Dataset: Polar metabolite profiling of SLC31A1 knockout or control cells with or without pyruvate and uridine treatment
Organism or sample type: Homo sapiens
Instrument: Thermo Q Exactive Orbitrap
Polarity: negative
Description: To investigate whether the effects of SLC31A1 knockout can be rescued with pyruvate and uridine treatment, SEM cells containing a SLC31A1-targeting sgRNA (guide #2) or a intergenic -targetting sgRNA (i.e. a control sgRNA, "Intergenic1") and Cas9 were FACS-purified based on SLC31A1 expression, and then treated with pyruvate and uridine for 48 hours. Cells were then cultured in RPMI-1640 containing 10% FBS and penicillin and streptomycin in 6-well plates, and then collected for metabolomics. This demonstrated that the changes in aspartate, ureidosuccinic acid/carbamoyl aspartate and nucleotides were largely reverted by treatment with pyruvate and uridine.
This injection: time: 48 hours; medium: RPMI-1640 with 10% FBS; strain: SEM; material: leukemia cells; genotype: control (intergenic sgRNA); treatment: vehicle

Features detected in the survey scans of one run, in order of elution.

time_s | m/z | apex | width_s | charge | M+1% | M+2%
681 | 336.026 | 1.4e5 | 8 | - | - | -
681 | 497.059 | 1.1e5 | 8 | - | - | -
681 | 158.010 | 9.0e4 | 8 | - | - | -
681 | 223.046 | 7.3e4 | 5 | - | - | -
682 | 380.052 | 2.4e5 | 15 | - | - | -
682 | 409.099 | 1.2e6 | 25 | 1 | 21 | 6
682 | 100.988 | 7.2e5 | 6 | - | - | -
682 | 426.058 | 6.8e5 | 11 | - | - | -
682 | 362.085 | 4.3e5 | 15 | - | - | -
682 | 336.058 | 1.8e5 | 12 | - | - | -
682 | 338.967 | 1.3e5 | 12 | - | - | -
682 | 572.124 | 8.5e4 | 11 | - | - | -
684 | 306.015 | 1.3e6 | 12 | - | - | -
684 | 381.049 | 1.2e6 | 15 | 1 | 15 | -
684 | 304.996 | 9.7e5 | 11 | 1 | 11 | -
684 | 88.985 | 4.1e5 | 11 | - | - | -
684 | 257.981 | 4.1e5 | 4 | - | - | -
684 | 263.022 | 4.0e5 | 11 | 1 | 16 | -
684 | 233.011 | 2.7e5 | 13 | - | - | -
684 | 89.010 | 2.6e5 | 12 | - | - | -
684 | 304.000 | 2.6e5 | 11 | - | - | -
684 | 365.018 | 2.3e5 | 13 | 1 | 7 | -
684 | 340.983 | 2.1e5 | 16 | 1 | 8 | -
684 | 345.059 | 1.9e5 | 21 | - | - | -
684 | 154.947 | 1.0e5 | 14 | - | - | -
684 | 232.015 | 9.5e4 | 5 | - | - | -
684 | 165.097 | 9.4e4 | 15 | - | - | -
684 | 351.013 | 8.1e4 | 44 | - | - | -
685 | 148.955 | 1.4e6 | 15 | - | - | -
685 | 90.992 | 5.9e5 | 14 | - | - | -
685 | 128.968 | 5.5e5 | 14 | - | - | -
685 | 88.991 | 4.5e5 | 9 | - | - | -
685 | 441.050 | 4.1e5 | 13 | 1 | 15 | -
685 | 322.971 | 2.8e5 | 12 | 1 | 12 | -
685 | 88.965 | 2.1e5 | 9 | - | - | -
685 | 200.953 | 2.0e5 | 9 | - | - | -
685 | 245.011 | 2.0e5 | 10 | - | - | -
685 | 204.980 | 1.8e5 | 12 | - | - | -
685 | 261.006 | 1.7e5 | 8 | - | - | -
685 | 443.014 | 1.6e5 | 15 | 1 | 11 | -
685 | 418.960 | 1.4e5 | 11 | 1 | 25 | -
685 | 161.026 | 1.1e5 | 15 | - | - | -
685 | 399.058 | 1.1e5 | 19 | 1 | 13 | -
685 | 320.995 | 1.0e5 | 9 | - | - | -
685 | 251.078 | 8.6e4 | 10 | - | - | -
685 | 88.979 | 8.6e4 | 9 | - | - | -
685 | 461.094 | 8.6e4 | 44 | - | - | -
685 | 296.026 | 8.4e4 | 10 | - | - | -
685 | 262.025 | 7.7e4 | 13 | - | - | -
685 | 131.999 | 7.4e4 | 11 | - | - | -
685 | 439.022 | 7.3e4 | 12 | - | - | -
686 | 254.991 | 2.1e5 | 15 | - | - | -
687 | 298.917 | 1.1e6 | 11 | 1 | 12 | 8
687 | 112.988 | 3.7e5 | 23 | - | - | -
687 | 132.995 | 2.6e5 | 15 | - | - | -
687 | 119.035 | 1.9e5 | 165 | - | - | -
687 | 221.939 | 1.8e5 | 17 | - | - | -
687 | 165.049 | 1.6e5 | 8 | - | - | -
687 | 165.032 | 1.5e5 | 6 | - | - | -
687 | 410.991 | 1.5e5 | 11 | 1 | 26 | 8
687 | 137.024 | 1.3e5 | 40 | - | - | -
687 | 277.018 | 1.3e5 | 17 | - | - | -
687 | 292.068 | 1.0e5 | 43 | - | - | -
687 | 651.078 | 9.0e4 | 6 | - | - | -
687 | 170.995 | 8.5e4 | 6 | - | - | -
687 | 226.932 | 7.7e4 | 10 | - | - | -
688 | 290.948 | 3.1e5 | 12 | 1 | 22 | 24
688 | 88.966 | 2.7e5 | 6 | - | - | -
688 | 321.009 | 2.1e5 | 17 | - | - | -
688 | 235.027 | 2.0e5 | 15 | - | - | -
688 | 153.990 | 2.0e5 | 35 | - | - | -
688 | 88.984 | 1.7e5 | 6 | - | - | -
688 | 467.085 | 1.5e5 | 20 | 1 | 14 | -
688 | 202.941 | 1.3e5 | 14 | - | - | -
688 | 88.996 | 1.2e5 | 12 | - | - | -
688 | 149.954 | 1.1e5 | 9 | - | - | -
688 | 148.033 | 9.8e4 | 25 | - | - | -
688 | 137.036 | 9.7e4 | 6 | - | - | -
688 | 307.030 | 7.6e4 | 17 | - | - | -
688 | 411.079 | 7.6e4 | 38 | - | - | -
690 | 222.936 | 1.3e5 | 13 | - | - | -
690 | 409.044 | 5.6e5 | 26 | 1 | 17 | 4
690 | 257.981 | 4.5e5 | 4 | - | - | -
690 | 110.970 | 3.1e5 | 18 | - | - | -
690 | 265.020 | 2.7e5 | 15 | - | - | -
690 | 215.056 | 2.3e5 | 21 | - | - | -
690 | 408.047 | 1.9e5 | 15 | - | - | -
690 | 88.992 | 1.8e5 | 12 | - | - | -
690 | 273.006 | 1.6e5 | 3 | - | - | -
690 | 305.063 | 1.5e5 | 11 | - | - | -
690 | 186.965 | 1.5e5 | 21 | - | - | -
690 | 197.912 | 1.3e5 | 17 | - | - | -
690 | 291.017 | 1.3e5 | 4 | - | - | -
690 | 393.048 | 1.3e5 | 5 | - | - | -
690 | 407.028 | 1.2e5 | 3 | - | - | -
690 | 115.040 | 9.9e4 | 14 | - | - | -
690 | 168.013 | 7.4e4 | 17 | - | - | -
690 | 365.084 | 7.2e4 | 9 | - | - | -
691 | 204.999 | 1.0e6 | 12 | - | - | -
691 | 108.004 | 3.7e5 | 20 | - | - | -
691 | 364.053 | 3.0e5 | 14 | 1 | 23 | -
691 | 235.010 | 2.0e5 | 9 | - | - | -
691 | 588.077 | 1.7e5 | 10 | 1 | 21 | -
691 | 200.966 | 1.5e5 | 20 | - | - | -
691 | 201.041 | 1.3e5 | 20 | - | - | -
691 | 161.046 | 1.1e5 | 26 | - | - | -
691 | 166.975 | 9.8e4 | 11 | - | - | -
691 | 121.041 | 9.2e4 | 23 | - | - | -
691 | 385.042 | 8.4e4 | 6 | - | - | -
691 | 185.112 | 8.2e4 | 41 | - | - | -
691 | 273.061 | 8.1e4 | 15 | - | - | -
693 | 203.020 | 9.1e5 | 15 | - | - | -
693 | 210.973 | 2.5e5 | 35 | - | - | -
693 | 197.979 | 2.1e5 | 12 | - | - | -
693 | 155.035 | 1.5e5 | 21 | - | - | -
693 | 197.974 | 1.3e5 | 6 | - | - | -
693 | 78.959 | 1.2e5 | 9 | - | - | -
693 | 222.944 | 1.0e5 | 15 | - | - | -
693 | 278.016 | 8.0e4 | 17 | - | - | -
694 | 197.977 | 3.2e5 | 17 | - | - | -
694 | 153.990 | 2.0e5 | 11 | - | - | -
694 | 288.950 | 1.8e5 | 29 | - | - | -
694 | 452.082 | 1.3e5 | 11 | - | - | -
694 | 357.047 | 9.7e4 | 21 | - | - | -
694 | 120.002 | 9.1e4 | 6 | - | - | -
694 | 170.010 | 8.3e4 | 15 | - | - | -
694 | 538.085 | 8.2e4 | 12 | - | - | -
694 | 269.015 | 8.0e4 | 15 | - | - | -
694 | 406.044 | 7.8e4 | 31 | - | - | -
696 | 471.100 | 1.3e5 | 32 | - | - | -
696 | 425.095 | 4.0e5 | 34 | - | - | -
696 | 231.015 | 2.6e5 | 18 | - | - | -
696 | 611.150 | 2.1e5 | 15 | 1 | 34 | -
696 | 231.051 | 1.1e5 | 20 | - | - | -
698 | 96.960 | 1.2e6 | 6 | - | - | -
698 | 617.157 | 2.6e5 | 12 | 1 | 19 | 8
698 | 363.094 | 1.6e5 | 15 | 1 | 24 | -
698 | 159.030 | 7.2e4 | 9 | - | - | -
699 | 186.005 | 5.7e5 | 17 | - | - | -
699 | 423.023 | 2.9e5 | 3 | - | - | -
699 | 257.982 | 2.4e5 | 4 | 1 | 17 | -
699 | 135.056 | 1.9e5 | 47 | - | - | -
699 | 187.025 | 1.6e5 | 35 | - | - | -
699 | 304.982 | 1.3e5 | 6 | - | - | -
699 | 72.993 | 9.0e4 | 15 | - | - | -
699 | 139.004 | 8.3e4 | 11 | - | - | -
699 | 308.073 | 7.9e4 | 9 | - | - | -
699 | 247.057 | 7.4e4 | 9 | - | - | -
701 | 439.054 | 5.9e5 | 10 | 1 | 12 | -
701 | 293.052 | 4.4e5 | 17 | 1 | 11 | -
701 | 308.979 | 3.4e5 | 20 | - | - | -
701 | 100.988 | 2.4e5 | 6 | - | - | -
701 | 142.015 | 2.4e5 | 25 | - | - | -
701 | 272.041 | 1.9e5 | 13 | - | - | -
701 | 438.058 | 1.8e5 | 8 | - | - | -
701 | 261.073 | 1.3e5 | 9 | - | - | -
701 | 514.095 | 1.3e5 | 9 | - | - | -
701 | 216.909 | 9.8e4 | 6 | - | - | -
701 | 174.041 | 9.0e4 | 28 | - | - | -
701 | 306.998 | 8.5e4 | 8 | - | - | -
701 | 177.041 | 7.4e4 | 6 | - | - | -
702 | 112.988 | 3.7e5 | 14 | - | - | -
702 | 233.030 | 2.0e5 | 23 | - | - | -
702 | 118.942 | 1.2e5 | 12 | - | - | -
702 | 467.068 | 9.5e4 | 17 | - | - | -
704 | 217.036 | 5.9e5 | 17 | - | - | -
704 | 513.091 | 4.9e5 | 17 | - | - | -
704 | 124.017 | 4.1e5 | 15 | - | - | -
704 | 365.037 | 3.8e5 | 12 | - | - | -
704 | 125.024 | 2.8e5 | 21 | - | - | -
704 | 320.063 | 2.4e5 | 16 | - | - | -
704 | 123.009 | 2.2e5 | 40 | - | - | -
704 | 347.026 | 2.2e5 | 16 | 1 | 19 | -
704 | 312.008 | 1.9e5 | 36 | - | - | -
704 | 211.002 | 1.7e5 | 17 | - | - | -
704 | 365.073 | 1.5e5 | 59 | - | - | -
704 | 261.025 | 1.3e5 | 25 | - | - | -
704 | 523.074 | 8.9e4 | 20 | 1 | 14 | -
704 | 424.054 | 8.8e4 | 29 | - | - | -
705 | 313.004 | 6.9e5 | 46 | - | - | -
705 | 351.038 | 6.5e5 | 10 | 1 | 10 | -
705 | 511.075 | 1.4e5 | 14 | - | - | -
705 | 300.037 | 8.7e4 | 26 | - | - | -
705 | 350.042 | 2.3e5 | 6 | - | - | -
705 | 391.033 | 2.1e5 | 23 | - | - | -
705 | 172.958 | 1.3e5 | 15 | - | - | -
705 | 512.095 | 1.3e5 | 17 | - | - | -
705 | 459.078 | 1.3e5 | 11 | 1 | 30 | -
705 | 153.945 | 1.2e5 | 11 | - | - | -
705 | 463.986 | 1.2e5 | 11 | - | - | -
705 | 115.040 | 8.0e4 | 9 | - | - | -
705 | 123.994 | 7.4e4 | 6 | - | - | -
706 | 251.962 | 1.2e5 | 12 | - | - | -
707 | 257.982 | 3.3e5 | 3 | - | - | -
707 | 197.969 | 1.0e5 | 8 | - | - | -
707 | 129.039 | 8.9e4 | 18 | - | - | -
707 | 314.007 | 7.2e4 | 37 | - | - | -
708 | 482.962 | 5.9e5 | 14 | 1 | 12 | 7
708 | 449.076 | 2.4e5 | 14 | - | - | -
708 | 504.931 | 1.7e5 | 13 | 1 | 23 | -
708 | 78.959 | 1.6e5 | 14 | - | - | -
708 | 161.036 | 1.6e5 | 34 | - | - | -
708 | 115.076 | 1.1e5 | 66 | - | - | -
708 | 199.171 | 1.1e5 | 20 | - | - | -
708 | 215.978 | 8.5e4 | 12 | - | - | -
708 | 519.100 | 8.3e4 | 5 | - | - | -
708 | 155.996 | 7.7e4 | 6 | - | - | -
708 | 94.030 | 7.1e4 | 6 | - | - | -
710 | 110.991 | 7.6e5 | 21 | - | - | -
710 | 153.990 | 6.2e5 | 12 | - | - | -
710 | 154.005 | 3.1e5 | 17 | - | - | -
710 | 197.970 | 2.6e5 | 6 | - | - | -
710 | 219.969 | 2.3e5 | 26 | - | - | -
710 | 197.967 | 1.9e5 | 11 | - | - | -
710 | 137.036 | 1.8e5 | 393 | - | - | -
710 | 290.968 | 1.5e5 | 10 | - | - | -
710 | 112.012 | 1.5e5 | 31 | - | - | -
710 | 164.018 | 1.3e5 | 15 | - | - | -
710 | 150.002 | 1.0e5 | 29 | - | - | -
710 | 221.030 | 8.6e4 | 4 | - | - | -
710 | 182.994 | 7.9e4 | 6 | - | - | -
711 | 257.982 | 3.6e5 | 4 | - | - | -
711 | 302.998 | 7.3e4 | 6 | - | - | -
711 | 197.912 | 5.8e5 | 14 | - | - | -
711 | 244.046 | 4.5e5 | 11 | 1 | 12 | -
711 | 153.946 | 3.3e5 | 14 | - | - | -
711 | 138.986 | 3.3e5 | 17 | - | - | -
711 | 139.994 | 2.8e5 | 17 | - | - | -
711 | 305.063 | 1.2e5 | 10 | - | - | -
711 | 126.986 | 1.1e5 | 17 | - | - | -
711 | 350.977 | 1.0e5 | 5 | - | - | -
711 | 72.993 | 8.2e4 | 8 | - | - | -
711 | 233.155 | 7.7e4 | 5 | - | - | -
711 | 320.034 | 7.5e4 | 8 | - | - | -
711 | 226.036 | 7.5e4 | 8 | - | - | -
713 | 151.994 | 1.2e6 | 15 | - | - | -
713 | 198.986 | 1.0e6 | 18 | - | - | -
713 | 135.986 | 8.8e5 | 17 | - | - | -
713 | 125.007 | 7.2e5 | 15 | - | - | -
713 | 87.009 | 6.1e5 | 17 | - | - | -
713 | 364.992 | 3.7e5 | 3 | - | - | -
713 | 98.490 | 3.7e5 | 14 | - | - | -
713 | 96.004 | 2.2e5 | 15 | - | - | -
713 | 294.994 | 2.2e5 | 15 | - | - | -
713 | 351.058 | 2.2e5 | 14 | - | - | -
713 | 109.007 | 1.7e5 | 11 | - | - | -
713 | 229.959 | 1.6e5 | 17 | - | - | -
713 | 114.020 | 1.5e5 | 37 | - | - | -
713 | 493.086 | 8.9e4 | 6 | - | - | -
713 | 235.027 | 8.4e4 | 6 | - | - | -
713 | 227.202 | 8.2e4 | 19 | - | - | -
713 | 229.036 | 8.1e4 | 12 | - | - | -
713 | 246.062 | 7.9e4 | 3 | - | - | -
713 | 235.943 | 7.7e4 | 6 | - | - | -
713 | 397.063 | 7.6e4 | 5 | - | - | -
713 | 289.069 | 7.5e4 | 5 | - | - | -
714 | 310.989 | 1.3e5 | 11 | - | - | -
714 | 136.994 | 1.4e6 | 15 | 1 | 7 | -
714 | 207.015 | 1.0e6 | 17 | - | - | -
714 | 154.997 | 7.9e5 | 15 | - | - | -
714 | 197.975 | 5.5e5 | 23 | - | - | -
714 | 107.991 | 4.8e5 | 12 | - | - | -
714 | 154.994 | 2.8e5 | 18 | - | - | -
714 | 197.971 | 2.5e5 | 6 | - | - | -
714 | 168.984 | 2.4e5 | 18 | - | - | -
714 | 154.985 | 2.0e5 | 18 | - | - | -
714 | 390.982 | 1.6e5 | 31 | - | - | -
714 | 454.093 | 1.5e5 | 40 | - | - | -
714 | 110.000 | 1.3e5 | 14 | - | - | -
714 | 123.986 | 1.2e5 | 11 | - | - | -
714 | 309.965 | 9.9e4 | 17 | - | - | -
714 | 321.008 | 9.4e4 | 5 | - | - | -
714 | 344.979 | 8.7e4 | 11 | - | - | -
714 | 503.982 | 7.2e4 | 19 | - | - | -
716 | 197.994 | 1.2e6 | 20 | - | - | -
716 | 154.002 | 6.8e5 | 20 | - | - | -
716 | 198.060 | 5.0e5 | 17 | - | - | -
716 | 421.063 | 5.0e5 | 18 | - | - | -
716 | 154.047 | 3.0e5 | 14 | - | - | -
716 | 212.990 | 2.6e5 | 17 | - | - | -
716 | 236.998 | 1.7e5 | 25 | - | - | -
716 | 167.989 | 1.4e5 | 15 | - | - | -
716 | 201.040 | 1.3e5 | 34 | - | - | -
716 | 237.125 | 1.3e5 | 6 | - | - | -
716 | 154.050 | 1.2e5 | 12 | - | - | -
716 | 153.019 | 1.1e5 | 17 | - | - | -
716 | 107.995 | 1.1e5 | 6 | - | - | -
716 | 419.085 | 1.0e5 | 17 | - | - | -
716 | 269.015 | 8.6e4 | 6 | - | - | -
717 | 338.990 | 7.6e5 | 17 | 1 | 16 | -
717 | 243.015 | 8.2e4 | 9 | - | - | -
717 | 359.026 | 4.4e5 | 17 | 1 | 23 | -
717 | 156.001 | 3.6e5 | 20 | - | - | -
717 | 112.988 | 2.8e5 | 17 | - | - | -
717 | 458.903 | 1.5e5 | 5 | 1 | 36 | 63
717 | 182.994 | 1.2e5 | 15 | - | - | -
717 | 599.112 | 1.2e5 | 40 | - | - | -
717 | 157.014 | 1.1e5 | 9 | - | - | -
717 | 448.078 | 9.7e4 | 22 | - | - | -
717 | 362.052 | 8.9e4 | 6 | - | - | -
717 | 155.018 | 8.6e4 | 9 | - | - | -
717 | 439.074 | 8.4e4 | 13 | - | - | -
717 | 113.036 | 8.1e4 | 17 | - | - | -
717 | 377.054 | 8.0e4 | 6 | - | - | -
717 | 413.094 | 7.8e4 | 30 | - | - | -
717 | 538.084 | 7.7e4 | 11 | - | - | -
717 | 379.070 | 7.4e4 | 5 | - | - | -
719 | 247.010 | 5.5e5 | 12 | - | - | -
719 | 362.042 | 5.4e5 | 19 | - | - | -
719 | 583.117 | 1.5e5 | 20 | 1 | 51 | -
719 | 146.025 | 1.2e5 | 141 | - | - | -
719 | 497.079 | 1.2e5 | 26 | - | - | -
719 | 187.025 | 1.0e5 | 20 | - | - | -
719 | 78.959 | 9.1e4 | 8 | - | - | -
719 | 140.035 | 8.9e4 | 46 | - | - | -
719 | 322.050 | 8.1e4 | 8 | - | - | -
719 | 359.062 | 7.3e4 | 5 | - | - | -
719 | 152.036 | 7.2e4 | 9 | - | - | -
720 | 185.009 | 1.6e5 | 20 | - | - | -
720 | 177.029 | 1.5e5 | 38 | - | - | -
720 | 337.059 | 1.0e5 | 16 | - | - | -
720 | 422.067 | 8.3e4 | 17 | - | - | -
720 | 647.088 | 8.2e4 | 13 | - | - | -
722 | 453.089 | 8.2e5 | 46 | - | - | -
722 | 226.018 | 5.2e5 | 94 | - | - | -
722 | 321.047 | 4.0e5 | 25 | - | - | -
722 | 212.003 | 3.8e5 | 151 | - | - | -
722 | 318.047 | 2.5e5 | 35 | 1 | 30 | -
722 | 198.064 | 2.4e5 | 6 | - | - | -
722 | 449.094 | 1.5e5 | 13 | - | - | -
722 | 86.025 | 1.3e5 | 357 | - | - | -
722 | 495.080 | 1.0e5 | 15 | - | - | -
722 | 171.103 | 1.0e5 | 193 | - | - | -
722 | 491.105 | 8.7e4 | 46 | - | - | -
722 | 121.041 | 8.5e4 | 9 | - | - | -
722 | 516.966 | 8.1e4 | 15 | 1 | 43 | -
722 | 485.023 | 7.7e4 | 15 | - | - | -
722 | 171.067 | 7.6e4 | 12 | - | - | -
722 | 124.040 | 7.1e4 | 9 | - | - | -
724 | 604.071 | 1.7e5 | 12 | 1 | 30 | -
724 | 375.058 | 1.1e5 | 36 | - | - | -
724 | 274.057 | 9.7e4 | 16 | - | - | -
724 | 357.047 | 9.7e4 | 25 | - | - | -
724 | 297.083 | 8.3e4 | 9 | - | - | -
725 | 80.965 | 1.1e6 | 34 | - | - | -
725 | 469.084 | 2.3e5 | 23 | 1 | 26 | -
725 | 481.977 | 2.1e5 | 15 | - | - | -
725 | 369.000 | 1.0e5 | 17 | - | - | -
725 | 171.030 | 8.8e4 | 48 | - | - | -
727 | 335.063 | 4.2e5 | 76 | - | - | -
727 | 189.021 | 1.6e5 | 20 | - | - | -
727 | 363.057 | 1.1e5 | 64 | - | - | -
727 | 150.002 | 7.8e4 | 128 | - | - | -
728 | 461.058 | 8.6e5 | 17 | 1 | 22 | -
728 | 257.982 | 4.9e5 | 5 | 1 | 16 | 21
728 | 112.988 | 2.3e5 | 5 | - | - | -
728 | 185.987 | 1.5e5 | 94 | - | - | -
728 | 127.999 | 1.2e5 | 31 | - | - | -
728 | 301.021 | 1.2e5 | 25 | - | - | -
728 | 134.047 | 1.1e5 | 347 | - | - | -
728 | 170.995 | 9.4e4 | 37 | - | - | -
728 | 138.002 | 7.9e4 | 69 | - | - | -
728 | 82.961 | 7.4e4 | 23 | - | - | -
730 | 173.009 | 1.4e6 | 17 | 1 | 6 | -
730 | 435.079 | 2.4e5 | 46 | - | - | -
730 | 263.041 | 2.1e5 | 26 | - | - | -
730 | 201.982 | 1.4e5 | 139 | - | - | -
730 | 251.470 | 9.1e4 | 9 | - | - | -
730 | 385.063 | 8.7e4 | 10 | - | - | -
730 | 145.051 | 8.3e4 | 337 | - | - | -
730 | 177.041 | 7.7e4 | 15 | - | - | -
731 | 257.031 | 4.0e5 | 14 | 1 | 9 | -
731 | 291.036 | 2.9e5 | 46 | 1 | 13 | -
731 | 197.978 | 2.5e5 | 20 | - | - | -
731 | 304.079 | 2.2e5 | 11 | 1 | 7 | -
731 | 237.025 | 1.8e5 | 17 | - | - | -
731 | 197.979 | 1.7e5 | 11 | - | - | -
731 | 287.041 | 1.7e5 | 20 | - | - | -
731 | 559.098 | 1.1e5 | 17 | 1 | 25 | -
731 | 219.051 | 9.4e4 | 25 | - | - | -
732 | 259.046 | 5.3e5 | 22 | 1 | 12 | -
732 | 421.044 | 3.2e5 | 12 | 1 | 14 | -
732 | 247.046 | 1.2e5 | 18 | - | - | -
733 | 339.058 | 7.6e5 | 17 | 1 | 14 | -
733 | 99.009 | 6.6e5 | 113 | - | - | -
733 | 112.988 | 2.8e5 | 29 | - | - | -
733 | 267.072 | 2.4e5 | 14 | - | - | -
733 | 420.048 | 9.9e4 | 11 | - | - | -
733 | 345.047 | 8.0e4 | 23 | - | - | -
734 | 257.982 | 2.0e5 | 3 | - | - | -
734 | 71.014 | 1.9e5 | 9 | - | - | -
734 | 138.986 | 9.9e4 | 11 | - | - | -
734 | 288.036 | 9.5e4 | 14 | - | - | -
734 | 193.036 | 8.5e4 | 32 | - | - | -
736 | 251.041 | 8.4e4 | 12 | - | - | -
736 | 379.053 | 8.3e4 | 34 | - | - | -
736 | 165.067 | 7.8e4 | 49 | - | - | -
737 | 449.057 | 2.1e5 | 46 | 1 | 22 | -
737 | 307.031 | 5.3e5 | 12 | 1 | 13 | -
737 | 229.977 | 2.5e5 | 64 | - | - | -
